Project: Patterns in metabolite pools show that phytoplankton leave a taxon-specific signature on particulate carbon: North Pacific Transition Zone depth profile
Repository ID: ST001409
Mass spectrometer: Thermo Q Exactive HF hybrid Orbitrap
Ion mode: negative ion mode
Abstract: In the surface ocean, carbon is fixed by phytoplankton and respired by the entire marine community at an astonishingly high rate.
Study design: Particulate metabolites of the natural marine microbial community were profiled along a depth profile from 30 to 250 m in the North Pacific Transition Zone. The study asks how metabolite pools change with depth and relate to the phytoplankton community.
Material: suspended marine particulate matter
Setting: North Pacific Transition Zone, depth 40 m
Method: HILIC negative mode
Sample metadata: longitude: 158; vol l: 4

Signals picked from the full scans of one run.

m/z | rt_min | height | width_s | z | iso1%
135.029 | 9.56 | 1.3e5 | 23 | - | -
165.040 | 9.56 | 1.3e5 | 14 | - | -
184.061 | 9.56 | 8.3e4 | 12 | - | -
114.055 | 9.58 | 3.7e5 | 10 | - | -
189.088 | 9.58 | 3.1e5 | 18 | - | -
119.034 | 9.58 | 7.9e4 | 8 | - | -
284.268 | 9.58 | 6.8e4 | 5 | - | -
60.980 | 9.59 | 1.8e5 | 12 | - | -
60.974 | 9.59 | 1.6e5 | 20 | - | -
237.125 | 9.61 | 2.5e5 | 37 | - | -
173.828 | 9.61 | 2.4e5 | 14 | - | -
61.009 | 9.61 | 1.4e5 | 18 | - | -
102.055 | 9.61 | 8.6e4 | 5 | - | -
215.033 | 9.62 | 2.6e5 | 14 | - | -
136.891 | 9.62 | 2.1e5 | 31 | - | -
60.974 | 9.62 | 1.5e5 | 16 | - | -
147.029 | 9.62 | 1.1e5 | 27 | - | -
170.996 | 9.64 | 3.5e5 | 23 | - | -
61.027 | 9.64 | 2.1e5 | 12 | - | -
256.060 | 9.64 | 1.2e5 | 11 | - | -
81.045 | 9.64 | 1.1e5 | 15 | - | -
95.024 | 9.64 | 9.0e4 | 14 | - | -
243.088 | 9.64 | 6.8e4 | 4 | - | -
136.877 | 9.65 | 2.8e5 | 12 | - | -
130.957 | 9.65 | 1.1e5 | 15 | - | -
86.024 | 9.65 | 1.1e5 | 13 | - | -
306.014 | 9.65 | 1.1e5 | 14 | - | -
180.827 | 9.65 | 7.2e4 | 12 | - | -
100.039 | 9.67 | 6.1e4 | 10 | - | -
138.874 | 9.68 | 2.8e5 | 15 | - | -
173.045 | 9.68 | 1.3e5 | 30 | - | -
138.022 | 9.70 | 4.1e5 | 13 | - | -
304.017 | 9.70 | 1.5e5 | 12 | - | -
217.030 | 9.70 | 1.2e5 | 8 | - | -
141.066 | 9.70 | 1.1e5 | 11 | - | -
242.104 | 9.70 | 8.0e4 | 10 | - | -
71.013 | 9.71 | 1.0e5 | 32 | - | -
140.872 | 9.71 | 7.2e4 | 15 | - | -
143.034 | 9.73 | 8.3e4 | 10 | - | -
108.996 | 9.73 | 7.1e4 | 5 | - | -
244.083 | 9.74 | 2.9e5 | 13 | - | -
227.560 | 9.74 | 1.4e5 | 13 | - | -
72.992 | 9.74 | 1.1e5 | 22 | - | -
110.035 | 9.74 | 9.3e4 | 12 | - | -
163.062 | 9.74 | 6.1e4 | 6 | - | -
60.957 | 9.76 | 1.6e5 | 5 | - | -
417.181 | 9.76 | 1.6e5 | 26 | - | -
82.040 | 9.76 | 1.3e5 | 6 | - | -
148.051 | 9.76 | 1.3e5 | 23 | - | -
136.051 | 9.76 | 1.1e5 | 15 | - | -
107.043 | 9.76 | 1.1e5 | 20 | - | -
107.024 | 9.76 | 9.1e4 | 6 | - | -
133.051 | 9.76 | 7.0e4 | 7 | - | -
179.056 | 9.77 | 3.0e5 | 13 | - | -
219.099 | 9.77 | 1.2e5 | 14 | - | -
74.961 | 9.77 | 1.1e5 | 18 | - | -
215.056 | 9.77 | 1.0e5 | 20 | - | -
227.093 | 9.77 | 7.4e4 | 11 | - | -
156.990 | 9.79 | 1.8e5 | 7 | - | -
204.986 | 9.79 | 1.2e5 | 7 | - | -
258.183 | 9.79 | 8.6e4 | 23 | - | -
117.018 | 9.79 | 8.2e4 | 14 | - | -
197.068 | 9.79 | 5.3e4 | 24 | - | -
60.870 | 9.80 | 4.3e5 | 5 | - | -
61.017 | 9.80 | 2.9e5 | 7 | - | -
166.037 | 9.80 | 1.1e5 | 12 | - | -
206.983 | 9.80 | 9.4e4 | 13 | - | -
139.006 | 9.80 | 8.0e4 | 15 | - | -
176.843 | 9.80 | 7.4e4 | 20 | - | -
132.946 | 9.82 | 9.8e4 | 21 | - | -
169.098 | 9.83 | 1.7e5 | 24 | - | -
60.870 | 9.85 | 3.7e5 | 4 | - | -
187.109 | 9.85 | 3.0e5 | 8 | - | -
247.988 | 9.85 | 7.5e4 | 9 | - | -
166.063 | 9.86 | 3.6e5 | 9 | - | -
204.038 | 9.86 | 2.8e5 | 6 | - | -
347.139 | 9.86 | 9.4e4 | 5 | - | -
165.040 | 9.86 | 7.5e4 | 8 | - | -
202.041 | 9.88 | 3.6e5 | 9 | - | -
208.935 | 9.88 | 3.5e5 | 27 | - | -
138.859 | 9.88 | 2.6e5 | 33 | - | -
162.842 | 9.88 | 2.1e5 | 4 | - | -
164.839 | 9.88 | 1.6e5 | 15 | - | -
210.932 | 9.88 | 1.4e5 | 16 | - | -
96.921 | 9.88 | 1.4e5 | 15 | - | -
286.913 | 9.88 | 7.6e4 | 18 | - | -
171.066 | 9.89 | 1.6e5 | 13 | - | -
168.061 | 9.89 | 1.4e5 | 9 | - | -
122.035 | 9.89 | 9.6e4 | 8 | - | -
108.937 | 9.89 | 6.3e4 | 20 | - | -
180.066 | 9.91 | 4.0e5 | 38 | - | -
459.141 | 9.91 | 8.7e4 | 13 | - | -
171.139 | 9.91 | 5.9e4 | 24 | - | -
125.000 | 9.92 | 3.4e5 | 10 | - | -
216.043 | 9.92 | 1.2e5 | 11 | - | -
110.035 | 9.92 | 1.1e5 | 5 | - | -
256.237 | 9.92 | 5.6e4 | 15 | - | -
83.024 | 9.94 | 4.6e5 | 10 | - | -
132.056 | 9.94 | 4.3e5 | 4 | - | -
145.051 | 9.94 | 3.6e5 | 8 | - | -
180.045 | 9.94 | 2.4e5 | 8 | - | -
131.036 | 9.94 | 1.8e5 | 7 | - | -
163.062 | 9.94 | 1.5e5 | 7 | - | -
82.029 | 9.94 | 1.3e5 | 5 | - | -
130.040 | 9.94 | 1.3e5 | 6 | - | -
136.051 | 9.94 | 1.1e5 | 12 | - | -
68.013 | 9.94 | 1.0e5 | 6 | - | -
107.024 | 9.94 | 7.9e4 | 18 | - | -
123.055 | 9.94 | 7.3e4 | 7 | - | -
95.024 | 9.94 | 7.1e4 | 19 | - | -
161.045 | 9.94 | 6.6e4 | 19 | - | -
125.035 | 9.94 | 6.4e4 | 18 | - | -
172.062 | 9.94 | 6.3e4 | 14 | - | -
209.024 | 9.95 | 1.2e5 | 17 | - | -
61.036 | 9.95 | 8.8e4 | 9 | - | -
196.801 | 9.97 | 2.1e5 | 48 | - | -
61.005 | 9.97 | 8.6e4 | 12 | - | -
364.085 | 9.97 | 7.1e4 | 12 | - | -
124.006 | 9.97 | 6.7e4 | 8 | - | -
98.024 | 9.97 | 6.7e4 | 16 | - | -
194.804 | 10.00 | 3.2e5 | 63 | - | -
61.009 | 10.00 | 7.7e4 | 11 | - | -
180.859 | 10.00 | 4.7e4 | 20 | - | -
187.061 | 10.00 | 4.6e4 | 6 | - | -
78.958 | 10.01 | 2.1e5 | 15 | - | -
182.093 | 10.01 | 1.3e5 | 11 | - | -
114.019 | 10.01 | 5.0e4 | 7 | - | -
210.954 | 10.04 | 9.4e4 | 9 | - | -
60.983 | 10.06 | 3.1e5 | 8 | - | -
198.799 | 10.06 | 5.6e4 | 35 | - | -
159.067 | 10.06 | 5.5e4 | 15 | - | -
196.074 | 10.09 | 1.6e5 | 13 | - | -
146.082 | 10.10 | 1.3e5 | 9 | - | -
167.013 | 10.10 | 8.1e4 | 20 | - | -
198.072 | 10.10 | 5.9e4 | 12 | - | -
81.045 | 10.10 | 4.8e4 | 14 | - | -
229.072 | 10.10 | 4.3e4 | 7 | - | -
204.986 | 10.12 | 1.5e5 | 8 | - | -
100.970 | 10.12 | 1.3e5 | 23 | - | -
206.983 | 10.12 | 1.1e5 | 9 | - | -
129.055 | 10.12 | 5.6e4 | 11 | - | -
171.006 | 10.12 | 3.9e4 | 5 | - | -
98.973 | 10.13 | 3.9e5 | 59 | - | -
169.009 | 10.13 | 8.7e4 | 8 | - | -
165.025 | 10.13 | 7.6e4 | 11 | - | -
339.027 | 10.13 | 6.2e4 | 7 | - | -
110.035 | 10.13 | 5.9e4 | 16 | - | -
61.003 | 10.13 | 5.9e4 | 6 | - | -
341.024 | 10.13 | 5.5e4 | 5 | - | -
225.100 | 10.13 | 5.2e4 | 9 | - | -
294.066 | 10.13 | 4.5e4 | 5 | - | -
215.056 | 10.13 | 4.4e4 | 5 | - | -
82.040 | 10.13 | 4.0e4 | 9 | - | -
216.056 | 10.15 | 1.3e5 | 9 | - | -
187.097 | 10.15 | 1.0e5 | 10 | - | -
218.053 | 10.15 | 1.0e5 | 9 | - | -
61.027 | 10.15 | 8.4e4 | 14 | - | -
135.894 | 10.15 | 4.5e4 | 14 | - | -
192.806 | 10.16 | 1.4e5 | 62 | - | -
159.077 | 10.16 | 7.4e4 | 10 | - | -
180.079 | 10.16 | 6.5e4 | 11 | - | -
330.168 | 10.16 | 4.8e4 | 15 | - | -
163.027 | 10.18 | 2.0e5 | 10 | - | -
97.215 | 10.18 | 4.9e4 | 21 | - | -
82.029 | 10.18 | 4.8e4 | 9 | - | -
114.019 | 10.18 | 3.0e4 | 12 | - | -
60.870 | 10.19 | 1.9e5 | 7 | - | -
123.055 | 10.19 | 4.6e4 | 20 | - | -
215.033 | 10.19 | 4.4e4 | 8 | - | -
147.067 | 10.19 | 3.9e4 | 23 | - | -
108.901 | 10.19 | 3.3e4 | 31 | - | -
96.921 | 10.21 | 9.9e4 | 6 | - | -
125.945 | 10.21 | 7.5e4 | 13 | - | -
137.940 | 10.21 | 5.4e4 | 25 | - | -
245.044 | 10.21 | 3.4e4 | 9 | - | -
128.900 | 10.22 | 8.0e4 | 38 | - | -
308.086 | 10.24 | 4.2e4 | 5 | - | -
130.888 | 10.24 | 4.1e4 | 10 | - | -
110.024 | 10.24 | 3.4e4 | 19 | - | -
270.112 | 10.25 | 9.0e4 | 8 | - | -
199.805 | 10.25 | 4.6e4 | 19 | - | -
120.900 | 10.25 | 4.4e4 | 24 | - | -
272.109 | 10.25 | 3.0e4 | 7 | - | -
144.991 | 10.25 | 2.9e4 | 13 | - | -
101.035 | 10.25 | 2.7e4 | 10 | - | -
306.089 | 10.27 | 5.7e4 | 5 | - | -
105.045 | 10.27 | 4.2e4 | 6 | - | -
61.009 | 10.27 | 3.4e4 | 19 | - | -
80.974 | 10.28 | 3.3e5 | 24 | - | -
156.001 | 10.28 | 2.1e5 | 12 | - | -
439.070 | 10.28 | 3.5e4 | 8 | - | -
136.991 | 10.31 | 1.2e5 | 13 | - | -
122.035 | 10.31 | 8.4e4 | 8 | - | -
68.013 | 10.31 | 5.6e4 | 21 | - | -
108.019 | 10.31 | 4.7e4 | 17 | - | -
226.072 | 10.31 | 4.4e4 | 12 | - | -
87.972 | 10.33 | 4.6e5 | 12 | - | -
79.956 | 10.33 | 2.1e5 | 14 | - | -
60.983 | 10.33 | 1.7e5 | 5 | - | -
167.058 | 10.33 | 1.0e5 | 9 | - | -
168.066 | 10.33 | 3.3e4 | 6 | - | -
135.044 | 10.33 | 2.6e4 | 6 | - | -
154.965 | 10.33 | 2.0e4 | 9 | - | -
150.055 | 10.34 | 1.8e5 | 11 | - | -
93.008 | 10.34 | 6.6e4 | 6 | - | -
168.050 | 10.34 | 4.6e4 | 14 | - | -
200.093 | 10.36 | 7.7e4 | 12 | - | -
177.860 | 10.36 | 2.7e4 | 14 | - | -
280.060 | 10.37 | 1.9e5 | 11 | - | -
182.013 | 10.37 | 1.4e5 | 12 | - | -
282.057 | 10.37 | 8.0e4 | 8 | - | -
182.082 | 10.37 | 6.2e4 | 12 | - | -
179.035 | 10.39 | 5.0e4 | 7 | - | -
304.017 | 10.39 | 4.0e4 | 11 | - | -
129.091 | 10.39 | 2.8e4 | 13 | - | -
97.019 | 10.39 | 2.3e4 | 4 | - | -
60.983 | 10.41 | 1.5e5 | 10 | - | -
132.029 | 10.41 | 6.8e4 | 11 | - | -
65.997 | 10.41 | 5.4e4 | 8 | - | -
61.004 | 10.41 | 4.3e4 | 6 | - | -
180.859 | 10.41 | 3.8e4 | 13 | - | -
172.028 | 10.41 | 3.7e4 | 11 | - | -
137.035 | 10.41 | 3.6e4 | 22 | - | -
110.898 | 10.41 | 2.6e4 | 25 | - | -
168.033 | 10.42 | 9.1e4 | 9 | - | -
152.002 | 10.42 | 9.0e4 | 33 | - | -
106.980 | 10.42 | 3.3e4 | 7 | - | -
150.001 | 10.42 | 2.2e4 | 7 | - | -
180.989 | 10.44 | 2.3e4 | 15 | - | -
96.921 | 10.45 | 8.4e4 | 24 | - | -
227.561 | 10.45 | 5.0e4 | 17 | - | -
95.985 | 10.45 | 4.4e4 | 23 | - | -
97.975 | 10.45 | 3.4e4 | 5 | - | -
344.980 | 10.45 | 2.5e4 | 19 | - | -
160.911 | 10.45 | 2.1e4 | 5 | - | -
80.974 | 10.47 | 2.7e5 | 6 | - | -
219.046 | 10.48 | 5.4e4 | 17 | - | -
60.979 | 10.48 | 1.8e4 | 7 | - | -
94.924 | 10.50 | 4.7e5 | 22 | - | -
253.093 | 10.50 | 5.5e4 | 10 | - | -
215.056 | 10.50 | 2.6e4 | 11 | - | -
61.036 | 10.50 | 2.6e4 | 10 | - | -
217.048 | 10.51 | 1.4e5 | 13 | - | -
257.940 | 10.51 | 2.8e4 | 23 | - | -
60.957 | 10.51 | 2.7e4 | 15 | - | -
158.911 | 10.51 | 2.5e4 | 19 | - | -
293.092 | 10.53 | 2.2e4 | 7 | - | -
291.210 | 10.54 | 4.0e4 | 45 | - | -
179.056 | 10.54 | 4.0e4 | 9 | - | -
383.115 | 10.54 | 3.0e4 | 8 | - | -
114.925 | 10.54 | 3.0e4 | 18 | - | -
111.019 | 10.54 | 2.6e4 | 22 | - | -
233.155 | 10.54 | 2.4e4 | 19 | - | -
135.894 | 10.54 | 1.9e4 | 16 | - | -
82.971 | 10.56 | 1.6e5 | 65 | - | -
168.043 | 10.56 | 5.6e4 | 9 | - | -
189.040 | 10.56 | 3.8e4 | 13 | - | -
245.044 | 10.57 | 4.3e4 | 17 | - | -
205.083 | 10.57 | 2.9e4 | 17 | - | -
97.018 | 10.57 | 2.4e4 | 8 | - | -
287.126 | 10.57 | 2.2e4 | 7 | - | -
143.045 | 10.59 | 2.3e5 | 8 | - | -
81.045 | 10.59 | 9.7e4 | 9 | - | -
140.001 | 10.59 | 2.4e4 | 11 | - | -
151.039 | 10.59 | 2.1e4 | 21 | - | -
150.067 | 10.59 | 1.8e4 | 8 | - | -
179.022 | 10.61 | 8.1e4 | 10 | - | -
155.011 | 10.61 | 7.7e4 | 9 | - | -
128.932 | 10.61 | 4.6e4 | 29 | - | -
105.018 | 10.61 | 4.2e4 | 9 | - | -
181.020 | 10.61 | 3.2e4 | 7 | - | -
152.035 | 10.61 | 2.1e4 | 14 | - | -
113.988 | 10.61 | 1.7e4 | 5 | - | -
259.131 | 10.62 | 4.5e4 | 16 | - | -
225.035 | 10.62 | 4.2e4 | 6 | - | -
160.097 | 10.62 | 3.8e4 | 10 | - | -
212.087 | 10.62 | 3.5e4 | 7 | - | -
199.038 | 10.62 | 2.7e4 | 8 | - | -
140.071 | 10.62 | 2.5e4 | 21 | - | -
246.110 | 10.62 | 1.8e4 | 7 | - | -
80.974 | 10.64 | 2.7e5 | 11 | - | -
169.050 | 10.64 | 3.4e4 | 9 | - | -
352.065 | 10.64 | 2.1e4 | 9 | - | -
99.008 | 10.65 | 1.5e5 | 9 | - | -
223.038 | 10.65 | 9.3e4 | 10 | - | -
210.090 | 10.65 | 9.0e4 | 8 | - | -
327.121 | 10.65 | 7.1e4 | 10 | - | -
60.983 | 10.65 | 6.5e4 | 10 | - | -
216.099 | 10.65 | 4.9e4 | 14 | - | -
82.029 | 10.65 | 2.1e4 | 13 | - | -
93.034 | 10.65 | 2.1e4 | 8 | - | -
213.090 | 10.65 | 1.9e4 | 9 | - | -
114.019 | 10.65 | 1.6e4 | 9 | - | -
145.051 | 10.67 | 1.3e5 | 10 | - | -
131.036 | 10.67 | 1.2e5 | 4 | - | -
90.009 | 10.67 | 6.0e4 | 5 | - | -
65.013 | 10.67 | 4.7e4 | 11 | - | -
66.009 | 10.67 | 4.1e4 | 14 | - | -
96.951 | 10.67 | 4.1e4 | 10 | - | -
65.997 | 10.67 | 4.0e4 | 8 | - | -
116.024 | 10.67 | 3.7e4 | 4 | - | -
175.062 | 10.67 | 3.5e4 | 11 | - | -
172.062 | 10.67 | 3.2e4 | 10 | - | -
227.558 | 10.67 | 3.2e4 | 25 | - | -
147.067 | 10.67 | 3.0e4 | 10 | - | -
173.045 | 10.67 | 1.9e4 | 19 | - | -
125.035 | 10.67 | 1.8e4 | 14 | - | -
119.985 | 10.69 | 2.3e4 | 9 | - | -
98.024 | 10.69 | 2.1e4 | 16 | - | -
98.948 | 10.69 | 1.7e4 | 11 | - | -
110.916 | 10.70 | 1.1e5 | 12 | - | -
180.946 | 10.70 | 7.5e4 | 28 | - | -
176.952 | 10.72 | 1.3e5 | 28 | - | -
185.045 | 10.72 | 8.6e4 | 12 | - | -
254.971 | 10.72 | 3.3e4 | 24 | - | -
200.931 | 10.72 | 2.2e4 | 20 | - | -
198.934 | 10.72 | 1.8e4 | 6 | - | -
221.022 | 10.73 | 1.6e5 | 13 | - | -
160.911 | 10.73 | 1.9e4 | 13 | - | -
573.990 | 10.75 | 3.1e4 | 19 | - | -
217.030 | 10.75 | 2.9e4 | 9 | - | -
227.563 | 10.75 | 2.7e4 | 6 | - | -
286.954 | 10.75 | 2.2e4 | 11 | - | -
211.001 | 10.75 | 1.9e4 | 6 | - | -
223.019 | 10.76 | 6.4e4 | 11 | - | -
233.950 | 10.76 | 5.1e4 | 19 | - | -
705.499 | 10.76 | 4.2e4 | 20 | 1 | 68
755.507 | 10.76 | 3.7e4 | 11 | - | -
463.490 | 10.76 | 3.6e4 | 19 | - | -
61.001 | 10.76 | 3.3e4 | 5 | - | -
648.503 | 10.76 | 3.1e4 | 14 | - | -
160.028 | 10.76 | 1.9e4 | 6 | - | -
284.956 | 10.76 | 1.7e4 | 8 | - | -
539.500 | 10.76 | 1.6e4 | 8 | - | -
460.994 | 10.78 | 4.4e5 | 29 | - | -
167.013 | 10.78 | 4.3e5 | 11 | 1 | 6
125.899 | 10.78 | 2.7e5 | 18 | - | -
622.999 | 10.78 | 2.0e5 | 10 | - | -
178.949 | 10.78 | 1.6e5 | 29 | - | -
352.990 | 10.78 | 1.4e5 | 25 | - | -
458.996 | 10.78 | 1.0e5 | 34 | - | -
127.896 | 10.78 | 9.4e4 | 17 | - | -
835.012 | 10.78 | 7.5e4 | 19 | - | -
231.953 | 10.78 | 7.1e4 | 28 | - | -
307.974 | 10.78 | 6.6e4 | 26 | - | -
650.499 | 10.78 | 5.8e4 | 7 | - | -
600.492 | 10.78 | 5.8e4 | 11 | 1 | 54
731.003 | 10.78 | 5.4e4 | 12 | - | -
572.991 | 10.78 | 4.9e4 | 19 | - | -
676.003 | 10.78 | 4.8e4 | 8 | - | -
164.038 | 10.78 | 4.4e4 | 9 | - | -
652.497 | 10.78 | 4.1e4 | 8 | - | -
194.976 | 10.78 | 3.9e4 | 20 | - | -
129.019 | 10.78 | 2.7e4 | 4 | - | -
596.996 | 10.78 | 2.3e4 | 7 | - | -
625.496 | 10.78 | 1.6e4 | 6 | - | -
80.974 | 10.79 | 3.1e5 | 20 | - | -
597.496 | 10.79 | 2.1e5 | 9 | - | -
595.499 | 10.79 | 1.9e5 | 9 | - | -
624.996 | 10.79 | 1.5e5 | 8 | - | -
622.000 | 10.79 | 1.5e5 | 8 | - | -
513.997 | 10.79 | 1.3e5 | 21 | - | -
569.996 | 10.79 | 1.0e5 | 11 | - | -
519.988 | 10.79 | 9.9e4 | 25 | - | -
215.033 | 10.79 | 8.2e4 | 10 | - | -
571.993 | 10.79 | 7.3e4 | 10 | - | -
468.982 | 10.79 | 7.1e4 | 13 | - | -
152.995 | 10.79 | 6.8e4 | 6 | - | -
757.505 | 10.79 | 6.6e4 | 6 | 1 | 75
834.014 | 10.79 | 6.1e4 | 21 | - | -
493.486 | 10.79 | 5.7e4 | 22 | - | -
756.506 | 10.79 | 5.4e4 | 8 | - | -
702.504 | 10.79 | 4.3e4 | 6 | - | -
620.004 | 10.79 | 4.1e4 | 8 | - | -
567.000 | 10.79 | 3.7e4 | 19 | - | -
679.997 | 10.79 | 3.4e4 | 9 | - | -
521.985 | 10.79 | 2.8e4 | 24 | - | -
754.508 | 10.79 | 2.6e4 | 5 | - | -
150.001 | 10.79 | 2.4e4 | 18 | - | -
597.995 | 10.79 | 2.3e4 | 8 | - | -
182.943 | 10.79 | 1.7e4 | 8 | - | -
623.998 | 10.81 | 2.1e5 | 8 | - | -
174.045 | 10.81 | 1.6e5 | 5 | - | -
598.494 | 10.81 | 1.5e5 | 8 | - | -
625.994 | 10.81 | 1.2e5 | 10 | 1 | 52
621.002 | 10.81 | 1.0e5 | 9 | - | -
487.495 | 10.81 | 9.8e4 | 21 | - | -
286.107 | 10.81 | 9.4e4 | 6 | - | -
568.998 | 10.81 | 9.1e4 | 13 | - | -
300.984 | 10.81 | 7.7e4 | 22 | - | -
541.497 | 10.81 | 6.7e4 | 12 | - | -
678.000 | 10.81 | 5.5e4 | 7 | 3 | 168
704.501 | 10.81 | 4.0e4 | 18 | - | -
546.489 | 10.81 | 3.9e4 | 10 | - | -
288.104 | 10.81 | 3.0e4 | 6 | - | -
379.492 | 10.81 | 1.7e4 | 16 | - | -
327.486 | 10.82 | 3.6e5 | 24 | - | -
176.042 | 10.82 | 1.2e5 | 4 | - | -
514.995 | 10.82 | 1.1e5 | 19 | 3 | 101
405.993 | 10.82 | 7.4e4 | 23 | - | -
